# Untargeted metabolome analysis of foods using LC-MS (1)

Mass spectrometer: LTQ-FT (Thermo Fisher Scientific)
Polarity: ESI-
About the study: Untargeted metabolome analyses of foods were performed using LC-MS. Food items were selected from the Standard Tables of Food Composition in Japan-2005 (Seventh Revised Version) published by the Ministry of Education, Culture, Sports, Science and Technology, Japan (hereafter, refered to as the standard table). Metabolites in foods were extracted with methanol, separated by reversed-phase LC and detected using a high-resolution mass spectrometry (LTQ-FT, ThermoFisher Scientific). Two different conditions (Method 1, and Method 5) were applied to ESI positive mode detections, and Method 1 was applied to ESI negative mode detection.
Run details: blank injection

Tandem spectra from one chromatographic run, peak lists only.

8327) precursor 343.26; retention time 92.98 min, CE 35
299.02 (5), 311.26 (6), 325.26 (100), 326.42 (4), 327.35 (10)

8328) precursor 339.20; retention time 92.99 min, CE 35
128.95 (6), 183.07 (72), 184.03 (7), 197.03 (5), 239.04 (4), 271.25 (20), 275.36 (5), 295.15 (7), 297.29 (5), 321.26 (100), 322.26 (4), 323.33 (25), 339.32 (6)

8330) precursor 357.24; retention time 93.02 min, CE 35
215.15 (5), 257.23 (5), 271.27 (6), 297.20 (8), 299.33 (5), 339.24 (100), 341.30 (21)

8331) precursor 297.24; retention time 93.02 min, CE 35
183.02 (89), 183.98 (16), 196.95 (11), 198.13 (4), 225.16 (11), 233.32 (6), 235.07 (4), 237.35 (4), 251.13 (5), 253.27 (100), 261.76 (19), 279.26 (69), 297.28 (6)

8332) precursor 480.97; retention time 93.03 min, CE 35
168.79 (28), 219.15 (22), 231.16 (12), 281.11 (83), 325.39 (10), 331.00 (16), 331.85 (10), 339.21 (19), 394.94 (11), 395.70 (9), 399.29 (13), 407.30 (11), 419.56 (26), 433.95 (11), 435.00 (39), 436.21 (23), 437.17 (14), 444.41 (13), 445.25 (8), 449.36 (46), 462.57 (32), 463.34 (100)

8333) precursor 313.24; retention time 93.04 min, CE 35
183.92 (4), 184.95 (20), 185.86 (5), 213.25 (6), 249.21 (6), 251.27 (67), 253.22 (16), 267.36 (10), 269.24 (26), 270.09 (4), 277.12 (5), 285.35 (7), 295.19 (100), 296.59 (6), 297.22 (14), 313.27 (5)

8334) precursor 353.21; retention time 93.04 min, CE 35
259.22 (14), 309.21 (5), 335.27 (100), 336.16 (5), 337.36 (25)

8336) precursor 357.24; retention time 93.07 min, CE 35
201.16 (6), 243.29 (5), 257.26 (4), 271.13 (5), 285.20 (5), 297.41 (6), 299.22 (5), 313.17 (6), 339.26 (100), 341.32 (27)

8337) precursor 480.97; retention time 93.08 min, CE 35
159.76 (11), 169.01 (22), 225.11 (14), 230.93 (12), 232.06 (11), 281.00 (100), 294.35 (19), 317.07 (11), 331.19 (57), 369.49 (14), 411.82 (20), 413.28 (22), 419.06 (27), 424.90 (12), 434.57 (63), 435.49 (28), 437.27 (40), 439.00 (18), 445.41 (15), 449.45 (39), 462.59 (34), 463.43 (75)

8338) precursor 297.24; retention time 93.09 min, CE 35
170.23 (6), 182.94 (64), 184.11 (14), 196.92 (12), 198.09 (14), 223.18 (7), 225.18 (9), 233.19 (8), 237.15 (6), 253.23 (100), 254.25 (4), 261.93 (19), 279.32 (46), 297.14 (8)

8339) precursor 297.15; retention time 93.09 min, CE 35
183.07 (82), 184.05 (16), 197.00 (12), 211.93 (6), 225.18 (5), 240.10 (5), 251.42 (6), 253.20 (100), 261.95 (21), 279.24 (41), 297.36 (7)

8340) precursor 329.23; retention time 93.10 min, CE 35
249.24 (22), 267.30 (13), 311.24 (100), 313.41 (6)

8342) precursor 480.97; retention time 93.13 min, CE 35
169.01 (54), 219.00 (12), 226.92 (13), 265.67 (25), 281.00 (68), 315.51 (18), 331.03 (100), 357.52 (15), 359.23 (15), 387.35 (17), 412.00 (13), 413.00 (12), 427.04 (15), 434.59 (17), 437.17 (41), 437.82 (13), 444.34 (23), 445.08 (20), 449.22 (26), 462.35 (24), 463.39 (69), 465.40 (21)

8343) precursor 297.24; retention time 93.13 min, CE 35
183.02 (54), 183.99 (13), 197.13 (7), 198.12 (4), 225.30 (11), 229.06 (4), 233.09 (7), 253.27 (100), 254.07 (5), 261.96 (10), 279.23 (58), 297.35 (12)

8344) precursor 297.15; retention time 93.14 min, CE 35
169.91 (4), 183.00 (75), 184.00 (12), 196.89 (9), 198.05 (8), 212.08 (5), 225.19 (16), 233.42 (8), 253.29 (100), 254.11 (5), 261.83 (15), 278.58 (5), 279.23 (63), 281.17 (5), 297.21 (12)

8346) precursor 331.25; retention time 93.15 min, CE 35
215.25 (7), 244.68 (9), 251.29 (100), 287.16 (10), 295.27 (11), 303.33 (6), 313.39 (72)

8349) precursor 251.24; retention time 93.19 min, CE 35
83.17 (6), 183.24 (5), 195.22 (6), 207.32 (6), 209.12 (100), 210.15 (6), 214.98 (5), 232.99 (16), 235.31 (7), 251.10 (11)

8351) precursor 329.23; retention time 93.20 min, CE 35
249.26 (20), 267.36 (9), 293.26 (4), 311.33 (100), 313.27 (5)

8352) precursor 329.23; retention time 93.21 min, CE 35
183.89 (5), 225.05 (6), 235.28 (17), 251.27 (91), 253.37 (5), 269.28 (9), 272.97 (9), 287.20 (7), 288.84 (5), 295.38 (12), 313.20 (100), 314.19 (10), 315.16 (6)

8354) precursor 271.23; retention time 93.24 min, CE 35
225.22 (46), 227.21 (6), 235.25 (15), 251.26 (4), 253.30 (100), 255.24 (6)

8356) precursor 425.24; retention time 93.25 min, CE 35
291.82 (12), 297.61 (7), 301.37 (5), 313.22 (5), 330.03 (8), 340.10 (8), 351.08 (8), 353.41 (18), 357.35 (10), 362.65 (5), 363.56 (15), 370.73 (13), 379.52 (12), 380.62 (20), 381.35 (26), 382.41 (9), 388.17 (9), 390.17 (15), 407.27 (100), 408.20 (33)

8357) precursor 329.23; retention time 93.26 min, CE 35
235.26 (7), 249.31 (28), 267.22 (16), 285.10 (6), 293.40 (8), 311.27 (100), 313.31 (4)

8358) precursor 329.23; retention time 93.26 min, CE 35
200.92 (15), 219.16 (7), 225.30 (5), 251.28 (65), 268.04 (15), 269.38 (12), 287.02 (7), 287.98 (22), 293.43 (11), 299.03 (14), 311.03 (11), 313.22 (100), 317.34 (6)

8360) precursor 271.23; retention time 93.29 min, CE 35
225.25 (57), 227.19 (9), 235.30 (24), 253.29 (100), 255.30 (6)

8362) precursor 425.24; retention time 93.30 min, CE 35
195.16 (9), 198.22 (5), 228.92 (7), 247.02 (9), 277.23 (12), 285.51 (10), 339.48 (12), 349.13 (7), 350.60 (9), 353.40 (10), 363.56 (9), 364.78 (11), 379.10 (33), 380.51 (16), 381.47 (29), 382.09 (5), 392.54 (6), 405.20 (12), 407.17 (100), 408.03 (22), 408.63 (10), 424.95 (24)

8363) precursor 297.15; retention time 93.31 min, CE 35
182.97 (56), 183.99 (9), 197.00 (6), 213.12 (4), 225.25 (22), 233.26 (11), 235.10 (4), 253.29 (100), 261.91 (13), 279.25 (35), 297.17 (9)

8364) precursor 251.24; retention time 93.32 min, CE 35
195.15 (5), 207.20 (8), 209.18 (100), 233.13 (10), 251.15 (14)

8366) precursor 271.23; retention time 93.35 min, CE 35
225.21 (44), 227.22 (8), 235.26 (16), 253.23 (100), 255.21 (5)

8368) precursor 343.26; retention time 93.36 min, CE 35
299.17 (8), 311.29 (9), 325.33 (100), 327.12 (8)

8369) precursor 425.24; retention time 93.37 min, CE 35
154.90 (6), 207.28 (18), 210.43 (5), 295.33 (11), 311.30 (11), 327.54 (29), 328.41 (28), 331.18 (5), 337.32 (6), 353.05 (13), 361.14 (9), 363.07 (13), 365.44 (6), 379.41 (31), 380.48 (44), 381.28 (74), 381.95 (24), 383.20 (25), 389.31 (31), 405.15 (19), 407.32 (100), 408.53 (63)

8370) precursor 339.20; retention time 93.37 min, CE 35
169.85 (8), 182.96 (81), 184.00 (13), 197.03 (8), 198.22 (4), 210.95 (4), 271.31 (17), 295.17 (14), 311.33 (5), 321.22 (100), 322.05 (5), 323.21 (17), 339.19 (6)

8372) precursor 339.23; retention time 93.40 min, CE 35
183.06 (74), 183.94 (10), 197.08 (6), 211.04 (5), 239.16 (6), 253.32 (4), 271.21 (15), 275.32 (7), 277.05 (4), 321.36 (100), 323.39 (23), 339.48 (11)

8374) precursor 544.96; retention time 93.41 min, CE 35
260.70 (5), 291.70 (5), 366.85 (4), 391.24 (16), 423.34 (8), 481.03 (100), 486.82 (4), 487.57 (6), 498.33 (9), 499.41 (8), 501.03 (10), 517.28 (6), 526.58 (9), 527.18 (31), 542.82 (5)

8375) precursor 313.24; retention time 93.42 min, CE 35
183.00 (5), 185.09 (8), 197.00 (4), 249.24 (9), 251.29 (56), 253.18 (13), 266.91 (4), 267.52 (4), 269.24 (19), 295.18 (100), 297.16 (8), 313.08 (5)

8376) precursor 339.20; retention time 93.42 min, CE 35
170.07 (7), 183.01 (85), 184.03 (10), 197.31 (5), 271.31 (25), 295.22 (6), 321.29 (100), 323.37 (17), 339.36 (6)

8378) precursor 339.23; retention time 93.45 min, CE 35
182.96 (63), 184.01 (6), 197.04 (8), 245.22 (7), 271.24 (19), 277.39 (5), 295.17 (6), 321.28 (100), 322.05 (5), 323.24 (11)

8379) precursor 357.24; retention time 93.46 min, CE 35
243.07 (5), 257.05 (4), 271.23 (7), 285.26 (4), 297.22 (6), 315.39 (6), 339.33 (100), 341.30 (19)

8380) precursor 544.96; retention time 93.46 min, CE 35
481.13 (100), 526.14 (10), 527.55 (10)

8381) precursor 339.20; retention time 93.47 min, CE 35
169.93 (5), 183.01 (76), 183.95 (11), 197.10 (12), 224.96 (5), 271.26 (16), 275.30 (4), 319.18 (4), 321.21 (100), 323.30 (24), 339.31 (7)

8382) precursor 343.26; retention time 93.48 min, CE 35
299.30 (5), 311.33 (7), 325.31 (100), 326.06 (5), 327.36 (7)

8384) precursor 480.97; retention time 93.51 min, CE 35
168.94 (41), 218.96 (25), 281.03 (100), 295.10 (5), 331.04 (56), 377.55 (5), 390.30 (6), 408.53 (8), 418.85 (4), 434.02 (4), 434.97 (10), 445.60 (6), 447.65 (6), 462.76 (30), 463.49 (8), 464.59 (5)

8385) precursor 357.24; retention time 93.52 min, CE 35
271.42 (4), 285.14 (5), 297.26 (6), 323.33 (9), 339.26 (100), 341.33 (23)

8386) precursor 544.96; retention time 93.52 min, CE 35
383.10 (5), 481.18 (100), 489.43 (5), 499.05 (7), 521.13 (5), 527.03 (15)

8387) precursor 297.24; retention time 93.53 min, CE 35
182.94 (73), 183.94 (22), 197.07 (5), 198.21 (13), 209.16 (6), 225.29 (8), 226.03 (7), 233.27 (5), 240.09 (5), 251.27 (6), 253.25 (100), 261.93 (23), 265.22 (5), 279.23 (64), 280.16 (6), 297.27 (14)

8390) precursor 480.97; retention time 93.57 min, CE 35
168.96 (42), 218.94 (25), 231.01 (15), 281.05 (100), 331.02 (73), 331.96 (7), 434.49 (7), 437.36 (13), 462.35 (5), 463.27 (34), 464.05 (6)

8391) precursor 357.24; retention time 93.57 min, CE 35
257.04 (4), 285.27 (9), 297.20 (9), 299.34 (7), 323.22 (5), 339.28 (100), 341.35 (28)

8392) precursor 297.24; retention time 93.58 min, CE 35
167.03 (4), 169.89 (6), 183.05 (83), 184.11 (16), 185.03 (5), 197.03 (12), 198.17 (7), 212.10 (5), 225.29 (15), 253.35 (100), 262.05 (18), 279.33 (87), 297.12 (15)

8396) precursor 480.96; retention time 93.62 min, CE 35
168.91 (36), 218.94 (27), 231.05 (6), 281.06 (87), 282.16 (7), 295.51 (4), 330.97 (100), 332.17 (16), 434.76 (9), 435.57 (7), 437.40 (4), 462.50 (21), 463.33 (30), 481.02 (5)

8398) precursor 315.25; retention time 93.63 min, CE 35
253.19 (20), 268.87 (6), 271.08 (5), 297.25 (100)

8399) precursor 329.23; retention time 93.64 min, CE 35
249.34 (21), 267.31 (6), 293.34 (9), 311.28 (100), 313.23 (5)

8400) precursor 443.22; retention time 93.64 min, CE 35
130.84 (4), 176.86 (4), 257.12 (4), 293.08 (4), 321.46 (11), 337.21 (5), 349.07 (6), 353.37 (10), 355.27 (8), 375.04 (5), 387.44 (100), 388.54 (14), 389.58 (10), 396.68 (7), 405.89 (6), 407.32 (12), 415.18 (8), 425.36 (26), 426.27 (7)

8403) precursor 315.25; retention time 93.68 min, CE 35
253.32 (32), 255.18 (8), 297.27 (100)

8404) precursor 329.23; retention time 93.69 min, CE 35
249.32 (32), 267.23 (8), 285.25 (6), 311.34 (100), 313.24 (18)

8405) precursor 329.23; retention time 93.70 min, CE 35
100.79 (7), 161.01 (5), 235.23 (5), 243.07 (5), 251.17 (44), 253.36 (9), 269.18 (22), 277.39 (4), 285.06 (8), 287.11 (4), 313.36 (100), 315.39 (6)

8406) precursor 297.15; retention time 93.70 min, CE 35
183.09 (53), 183.90 (15), 197.14 (7), 225.25 (8), 233.18 (5), 251.35 (5), 253.30 (100), 261.97 (12), 279.23 (61), 281.42 (4), 297.12 (5)

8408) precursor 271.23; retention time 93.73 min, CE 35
209.26 (5), 225.18 (39), 226.68 (8), 227.51 (14), 235.13 (8), 251.43 (6), 253.16 (100)

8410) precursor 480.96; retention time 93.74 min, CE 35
169.07 (11), 183.10 (11), 212.95 (17), 219.09 (13), 231.04 (19), 273.20 (17), 282.03 (9), 331.11 (38), 358.59 (15), 376.33 (17), 410.24 (11), 418.34 (28), 420.24 (31), 435.67 (53), 436.29 (14), 443.68 (10), 446.27 (8), 449.47 (69), 453.57 (9), 463.34 (100), 464.35 (29), 478.35 (12)

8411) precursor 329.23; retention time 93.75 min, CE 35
249.26 (25), 285.28 (6), 293.09 (10), 311.24 (100), 312.90 (7), 313.56 (5)

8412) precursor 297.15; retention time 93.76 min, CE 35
183.02 (93), 183.97 (9), 195.21 (6), 197.12 (5), 198.10 (6), 223.34 (4), 225.28 (13), 234.20 (4), 239.11 (5), 253.22 (100), 261.88 (9), 279.21 (56), 297.26 (14)

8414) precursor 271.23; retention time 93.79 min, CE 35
191.13 (8), 211.34 (12), 213.03 (5), 225.24 (72), 227.07 (26), 235.42 (5), 251.13 (10), 253.24 (100), 255.23 (10), 256.10 (6)

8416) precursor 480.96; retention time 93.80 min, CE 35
168.87 (21), 194.87 (17), 270.37 (11), 281.15 (58), 282.10 (27), 331.11 (11), 332.11 (14), 333.27 (11), 379.24 (16), 393.78 (14), 397.43 (12), 421.75 (14), 422.70 (16), 424.25 (14), 435.28 (21), 436.93 (68), 438.56 (11), 446.17 (17), 449.32 (17), 463.18 (100), 464.20 (16), 465.33 (16)

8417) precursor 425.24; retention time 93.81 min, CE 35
197.00 (5), 255.08 (12), 283.46 (5), 299.04 (5), 340.18 (7), 345.38 (17), 351.27 (5), 353.24 (10), 363.40 (9), 369.79 (7), 370.93 (5), 381.46 (26), 387.14 (10), 389.09 (5), 406.16 (5), 407.35 (100), 409.28 (9)

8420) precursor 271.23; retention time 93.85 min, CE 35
197.38 (4), 209.08 (6), 211.43 (9), 225.27 (57), 227.11 (19), 235.23 (10), 251.02 (5), 253.26 (100), 255.27 (10)
